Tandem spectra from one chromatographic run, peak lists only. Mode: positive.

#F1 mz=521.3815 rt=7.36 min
97.0999	88
104.0726	68
123.0437	72
155.0715	82
173.0546	73
195.1188	81
207.8005	74
297.2407	92
340.2280	81
347.2529	68
358.1731	65
425.7254	66
519.4359	67
521.3823	100

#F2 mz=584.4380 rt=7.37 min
125.0986	82
133.0858	82
140.0675	100
147.1182	72
174.9557	72
189.0903	92
257.2575	81
259.8820	80
272.2617	72
305.2419	82
344.2071	87
371.2333	80
467.2109	77
484.2550	77

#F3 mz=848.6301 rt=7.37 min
93.0675	51
175.1083	46
263.1579	46
279.1572	56
329.2046	56
342.1963	62
349.9773	45
473.2461	48
507.3644	50
767.2288	47
832.5532	47
834.5562	58
846.5052	100
848.6190	50

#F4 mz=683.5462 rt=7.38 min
183.0973	13
188.1539	12
191.1049	12
313.2123	12
353.2680	100
354.2698	27
392.2237	12
411.3291	15
439.3481	13
538.0262	12
664.5177	12
680.4601	16
681.4322	13
681.4786	12

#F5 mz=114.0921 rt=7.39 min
114.0937	100
114.1220	5

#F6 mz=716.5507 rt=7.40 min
121.0605	19
133.0876	36
151.1066	17
177.1123	25
249.1848	18
283.1840	17
351.2281	17
397.1920	17
415.2491	19
503.3152	23
504.2997	20
697.3677	19
714.4931	17
716.5486	100

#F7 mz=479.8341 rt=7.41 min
133.0883	87
139.1561	55
147.1231	60
154.0977	53
173.0833	52
175.1478	49
177.1091	51
225.1117	53
232.1301	100
297.2510	53
310.3023	65
373.7147	49
417.0984	66
441.3044	50

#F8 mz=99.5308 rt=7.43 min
98.9870	100
99.0424	78
99.5317	52
99.5813	23

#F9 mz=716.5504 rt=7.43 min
113.0857	29
133.0838	44
195.1048	25
225.1056	25
233.1609	25
293.0909	25
327.2056	28
377.2198	27
380.2684	26
387.9828	24
396.2771	23
399.3937	26
407.9731	23
716.5439	100

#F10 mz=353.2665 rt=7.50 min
89.0442	6
139.1560	7
156.1030	8
164.9606	7
167.1418	8
184.0748	6
201.0444	5
222.0943	6
306.2775	6
311.1816	6
332.2991	6
333.1803	10
351.2948	6
353.2661	100

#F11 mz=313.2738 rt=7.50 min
135.1147	31
144.0837	33
257.2477	33
267.1392	32
269.2619	31
275.2744	33
279.2333	31
293.2814	27
297.3022	37
313.2768	100

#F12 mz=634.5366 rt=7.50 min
123.1142	12
141.0951	11
159.1128	12
175.1476	11
209.0976	11
270.1237	12
270.8332	12
304.2572	24
340.9211	11
353.2675	100
354.2724	19
566.3980	11
632.4256	12
632.8309	11

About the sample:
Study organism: Homo sapiens
Instrument: maXis
Preparation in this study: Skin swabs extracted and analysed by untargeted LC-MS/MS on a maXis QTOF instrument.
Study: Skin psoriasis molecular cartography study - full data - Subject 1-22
